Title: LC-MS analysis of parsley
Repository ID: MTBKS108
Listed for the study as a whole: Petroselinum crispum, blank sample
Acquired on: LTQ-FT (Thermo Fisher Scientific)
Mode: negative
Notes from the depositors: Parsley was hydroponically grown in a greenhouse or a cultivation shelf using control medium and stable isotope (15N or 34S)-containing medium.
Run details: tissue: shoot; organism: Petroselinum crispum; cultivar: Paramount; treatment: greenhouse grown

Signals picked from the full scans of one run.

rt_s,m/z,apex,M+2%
2756,552.514,3.3e4,-
2756,442.012,2.5e4,-
2756,381.045,1.9e4,-
2758,798.213,8.2e4,-
2758,1315.861,4.7e4,-
2758,613.904,4.0e4,-
2758,1034.247,2.7e4,-
2758,663.268,1.9e4,-
2761,1333.341,9.3e4,-
2761,769.191,6.3e4,-
2761,549.256,4.7e4,-
2761,690.654,3.4e4,-
2761,1286.338,1.9e4,-
2763,650.029,4.3e4,-
2763,736.698,2.9e4,-
2763,1472.386,2.6e4,-
2763,409.281,2.2e4,-
2763,502.294,1.8e4,-
2765,581.612,3.8e4,-
2765,605.188,2.9e4,-
2765,613.925,2.8e4,-
2765,1129.794,2.6e4,-
2765,480.462,2.5e4,-
2765,552.531,2.3e4,-
2765,1453.037,1.7e4,-
2767,1316.008,5.7e4,-
2767,981.326,5.6e4,15
2767,1316.341,4.5e4,-
2767,1316.677,3.0e4,-
2767,1453.709,2.0e4,-
2767,923.229,1.8e4,-
2769,626.136,7.4e4,-
2769,1130.296,6.6e4,-
2769,1169.335,2.9e4,-
2771,433.172,5.4e4,-
2771,669.240,5.3e4,-
2771,431.156,4.9e4,-
2771,599.118,3.8e4,35
2771,1061.298,3.5e4,-
2774,1343.372,5.0e4,-
2774,1452.704,1.7e4,-
2777,563.125,6.3e4,-
2777,526.204,5.1e4,-
2777,650.014,4.9e4,-
2777,480.449,3.5e4,-
2777,697.162,3.5e4,-
2777,690.640,3.4e4,-
2777,736.681,3.3e4,-
2777,1105.001,2.6e4,-
2777,1315.338,2.5e4,-
2777,1163.265,2.4e4,-
2777,409.271,1.9e4,-
2777,841.408,1.9e4,-
2777,920.843,1.8e4,-
2777,1459.726,1.7e4,-
2779,463.219,5.8e4,-
2779,581.589,5.2e4,-
2779,269.046,3.9e4,-
2779,613.900,3.9e4,-
2779,899.283,3.9e4,-
2779,1053.348,3.3e4,-
2779,895.381,3.0e4,-
2779,909.258,2.6e4,-
2779,868.217,2.3e4,-
2779,897.362,2.1e4,-
2779,653.209,1.8e4,-
2779,1027.369,1.8e4,-
2779,1217.356,1.7e4,-
2782,1073.374,4.3e4,-
2782,526.222,3.8e4,-
2782,613.923,3.3e4,-
2782,480.465,2.8e4,-
2782,552.533,2.5e4,-
2782,511.240,2.2e4,-
2782,755.205,2.0e4,-
2782,869.164,2.0e4,-
2782,1360.892,1.9e4,-
2782,698.368,1.7e4,-
2784,609.132,3.9e4,-
2784,581.613,3.9e4,-
2784,1037.351,3.1e4,-
2784,442.021,2.3e4,-
2784,1171.351,1.8e4,-
2784,442.027,1.7e4,-
2786,831.293,5.8e4,-
2786,695.350,5.0e4,-
2786,859.231,4.7e4,-
2786,723.142,4.7e4,-
2786,650.037,4.0e4,-
2786,839.226,3.2e4,-
2786,1341.356,3.2e4,-
2786,709.273,2.7e4,-
2786,893.331,2.7e4,-
2786,679.152,2.3e4,-
2786,1105.045,2.0e4,-
2786,983.284,1.9e4,-
2786,607.204,1.7e4,-
2788,1051.331,7.0e4,-
2788,1059.282,4.6e4,-
2788,526.211,4.1e4,-
2788,581.602,4.1e4,-
2788,650.021,4.0e4,-
2788,565.229,3.7e4,-
2788,609.219,3.5e4,-
2788,1173.367,3.4e4,-
2788,801.283,2.9e4,-
2788,690.650,2.7e4,-
2788,871.195,2.7e4,-
2788,736.693,2.7e4,-
2788,905.273,2.4e4,-
2791,487.183,8.5e4,-
2791,769.256,6.8e4,-
2791,781.183,5.8e4,15
2791,341.125,5.5e4,-
2791,677.343,4.4e4,-
2791,979.310,3.6e4,-
2791,611.198,3.5e4,-
2791,581.623,3.4e4,-
2791,859.288,3.4e4,-
2791,650.049,3.3e4,-
2791,526.232,3.1e4,-
2791,915.315,3.0e4,-
2791,613.935,2.3e4,-
2791,552.542,1.9e4,-
2791,565.193,1.8e4,-
2793,801.226,5.4e4,-
2793,841.204,4.1e4,-
2793,769.386,3.7e4,-
2793,847.232,2.6e4,-
2793,1029.420,2.2e4,-
2795,427.125,6.6e4,-
2795,860.220,5.0e4,-
2795,443.193,4.3e4,-
2795,1142.295,3.2e4,-
2795,179.072,2.4e4,-
2795,607.188,1.8e4,-
2795,889.241,1.7e4,-
2797,465.271,7.0e4,-
2797,489.198,6.7e4,-
2797,871.324,5.6e4,-
2797,881.236,3.9e4,-
2797,845.309,3.5e4,-
2797,767.226,3.1e4,-
2797,179.071,2.8e4,-
2797,893.402,2.6e4,-
2797,843.293,1.9e4,-
2799,1157.803,4.6e4,-
2799,429.141,4.1e4,-
2799,1059.430,2.3e4,-
2799,767.371,2.3e4,-
2799,931.440,2.2e4,-
2799,691.262,2.2e4,-
2801,1011.335,3.8e4,-
2801,875.225,3.7e4,-
2801,526.193,2.4e4,-
2801,1454.380,2.2e4,-
2803,693.277,4.4e4,-
2803,1469.384,3.6e4,-
2803,650.028,3.1e4,-
2803,1011.241,2.7e4,29
2803,1025.315,2.7e4,-
2803,480.457,2.3e4,-
2803,529.287,2.3e4,-
2803,785.214,1.8e4,-
2806,656.147,4.1e4,-
2806,727.172,3.7e4,-
2806,1205.311,2.8e4,-
2806,325.093,2.5e4,-
2806,1484.387,2.2e4,-
2806,1185.426,1.9e4,-
2806,971.304,1.8e4,-
2808,1137.331,7.9e4,17
2808,591.266,4.9e4,-
2808,1172.306,3.4e4,-
2808,703.282,2.8e4,-
2810,697.365,5.5e4,-
2810,1005.252,5.3e4,-
2810,651.267,2.0e4,-
2810,1199.346,1.7e4,-
2812,549.219,3.8e4,-
2812,1187.367,2.9e4,-
2812,1107.321,2.2e4,-
2812,1013.315,2.1e4,-
2812,931.215,1.8e4,-
2814,1033.283,6.8e4,12
2814,367.104,6.2e4,-
2814,325.093,5.0e4,-
2814,605.188,4.6e4,-
2814,897.267,3.2e4,16
2814,901.205,2.5e4,-
2814,649.995,2.4e4,-
2816,1229.284,5.4e4,27
2816,939.278,5.0e4,-
2816,1135.279,3.2e4,-
2816,581.578,3.1e4,-
2816,526.195,2.9e4,-
2816,931.441,2.7e4,-
2816,613.887,2.2e4,-
2816,911.218,2.0e4,-
2816,736.662,2.0e4,-
2816,1093.268,1.8e4,-
2818,650.005,2.9e4,-
2818,690.629,2.1e4,-
2818,1208.296,1.9e4,-
2818,1259.796,1.9e4,-
2820,651.157,4.3e4,-
2820,487.183,3.8e4,-
2820,633.257,1.8e4,-
2822,1289.304,7.2e4,21
2822,1223.304,3.4e4,-
2822,465.271,3.3e4,-
2822,721.368,2.7e4,-
2822,929.293,2.1e4,-
2822,1081.341,1.9e4,-
2822,1405.354,1.7e4,-
2824,1083.357,9.1e4,-
2824,593.133,3.3e4,-
2824,1059.430,3.0e4,-
2824,1381.246,1.8e4,-
2826,963.277,8.4e4,18
2826,299.056,6.7e4,-
2826,629.128,3.5e4,27
2826,1469.383,2.7e4,-
2826,581.610,2.7e4,-
2826,526.219,2.6e4,-
2826,1187.812,2.5e4,-
2826,650.034,2.3e4,-
2826,1470.888,2.1e4,-
2826,785.214,2.1e4,-
2828,581.600,3.4e4,-
2828,613.906,2.2e4,-
2828,736.685,2.1e4,-
2831,656.147,7.1e4,9
2831,727.172,3.9e4,-
2831,565.323,3.9e4,-
2831,841.407,3.6e4,-
2831,613.922,2.0e4,-
2831,480.463,1.9e4,-
2831,1019.304,1.7e4,-
2833,1009.320,7.2e4,-
2833,1223.286,2.6e4,36
2833,480.449,2.3e4,-
2833,593.166,2.2e4,-
2833,552.513,2.0e4,-
2836,581.590,3.4e4,-
2836,526.206,3.1e4,-
2836,1470.387,3.1e4,-
2836,650.012,2.8e4,-
2836,1262.308,2.5e4,-
2838,1011.335,4.8e4,-
2838,623.256,4.4e4,-
2838,1191.324,1.8e4,-
2838,987.336,1.7e4,-
2840,621.240,3.3e4,-
2840,1051.367,2.4e4,-
2840,1207.372,2.1e4,-
2840,575.235,2.1e4,-
2840,839.152,2.1e4,-
2840,1067.363,1.9e4,-
2842,623.162,4.5e4,-
2842,633.182,3.8e4,-
2842,903.257,2.0e4,-
2842,767.371,2.0e4,-
2842,581.579,2.0e4,-
2842,575.272,1.8e4,-
2843,547.280,5.1e4,-
2843,783.365,3.2e4,-
2843,651.157,2.8e4,-
2843,447.094,2.0e4,-
2843,789.224,1.8e4,-
2845,899.413,7.3e4,-
2845,417.213,4.5e4,-
2845,526.201,3.3e4,-
2845,971.435,2.9e4,-
2845,613.899,2.3e4,-
2845,736.674,2.2e4,-
2845,811.194,2.1e4,-
2845,641.172,2.1e4,-
2845,1043.361,1.9e4,-
2847,1127.253,4.5e4,24
2847,835.360,3.3e4,-
2847,855.387,2.9e4,-
2847,983.435,2.5e4,-
2847,1001.445,2.2e4,-
2847,791.276,2.1e4,-
2849,489.104,6.7e4,-
2849,533.094,6.1e4,-
2849,801.413,3.9e4,-
2849,1055.362,3.2e4,-
2849,781.182,2.5e4,-
2849,877.407,1.9e4,-
2849,885.397,1.7e4,-
2850,1049.242,7.9e4,17
2850,1129.361,2.5e4,-
2850,736.690,2.3e4,-
2850,1381.259,2.1e4,-
2852,1141.362,8.9e4,23
2852,526.229,3.0e4,-
2852,519.209,2.8e4,-
2852,1183.242,1.9e4,-
2854,581.604,4.1e4,-
2854,1003.461,3.1e4,-
2854,1123.352,3.0e4,-
2854,581.618,2.9e4,-
2854,613.914,2.8e4,-
2854,690.650,2.6e4,-
2854,269.046,1.9e4,-
2854,442.021,1.7e4,-
2857,1107.357,5.7e4,17
2857,699.344,5.4e4,-
2857,1299.792,4.6e4,-
2857,593.282,2.5e4,-
2857,1125.273,2.0e4,-
2857,1256.289,1.9e4,-
2857,1317.300,1.9e4,-
2857,1197.426,1.7e4,-
2859,1067.327,6.4e4,-
2859,974.216,3.9e4,-
2859,581.626,2.8e4,-
2859,650.048,2.8e4,-
2859,526.235,2.6e4,-
2859,269.046,2.5e4,-
2859,975.187,2.4e4,-
2859,413.218,2.1e4,-
2859,649.159,2.1e4,-
2859,736.719,2.0e4,-
2859,475.125,1.8e4,-
2861,599.256,4.3e4,-
2861,661.251,3.7e4,-
2861,801.261,1.7e4,-
2863,781.350,2.9e4,-
2863,1099.221,2.6e4,-
2863,791.241,2.2e4,-
2863,373.187,2.1e4,-
2863,841.204,1.8e4,-
2865,1345.294,2.1e4,35
2865,677.266,2.0e4,-
2865,1004.464,1.7e4,-
2867,591.266,7.9e4,-
2867,487.146,6.4e4,-
2867,477.104,6.3e4,-
2867,623.256,4.1e4,-
2867,325.039,3.8e4,-
2867,487.183,1.9e4,-
2869,821.250,5.1e4,14
2869,610.150,3.4e4,-
2869,569.355,2.8e4,-
2869,245.082,2.1e4,-
2871,1041.309,2.7e4,-
2871,575.271,2.7e4,-
2871,531.172,2.6e4,-
2871,531.282,2.3e4,-
2871,603.136,1.9e4,-
2871,995.304,1.8e4,-
2873,898.363,8.2e4,14
2873,650.044,2.0e4,-
2873,373.141,2.0e4,-
2875,929.424,7.7e4,-
2875,881.177,1.7e4,-
2877,995.246,3.6e4,-
2877,529.139,2.8e4,-
2877,1025.256,2.7e4,-
2877,551.271,1.9e4,-
2879,909.210,2.0e4,-
2879,661.271,2.0e4,-
2881,415.161,4.9e4,-
2881,903.256,3.4e4,-
2881,979.309,3.0e4,-
2881,526.203,2.4e4,-
2881,785.345,2.0e4,-
2883,591.306,9.3e4,-
2883,831.329,5.2e4,-
2883,417.177,3.9e4,-
2883,479.214,3.1e4,-
2883,853.371,2.9e4,-
2883,671.256,2.8e4,-
2883,887.318,2.5e4,-
2883,549.183,2.4e4,-
2883,691.262,1.9e4,-
2885,491.214,9.3e4,-
2885,445.208,4.6e4,-
2885,669.240,4.2e4,-
2885,899.318,4.0e4,-
2885,861.376,3.1e4,-
2885,1111.256,2.5e4,-
2885,581.576,2.1e4,-
2885,427.161,1.9e4,-
2887,679.152,8.6e4,-
2887,559.167,6.3e4,-
2887,635.162,4.7e4,-
2887,883.382,3.8e4,-
2887,1195.448,1.9e4,-
2887,913.429,1.9e4,-
2889,1095.357,5.2e4,-
2889,1329.299,4.7e4,35
2889,519.209,3.8e4,-
2889,927.408,3.5e4,-
2889,681.371,3.4e4,-
2889,865.696,3.3e4,-
2889,1190.269,3.2e4,-
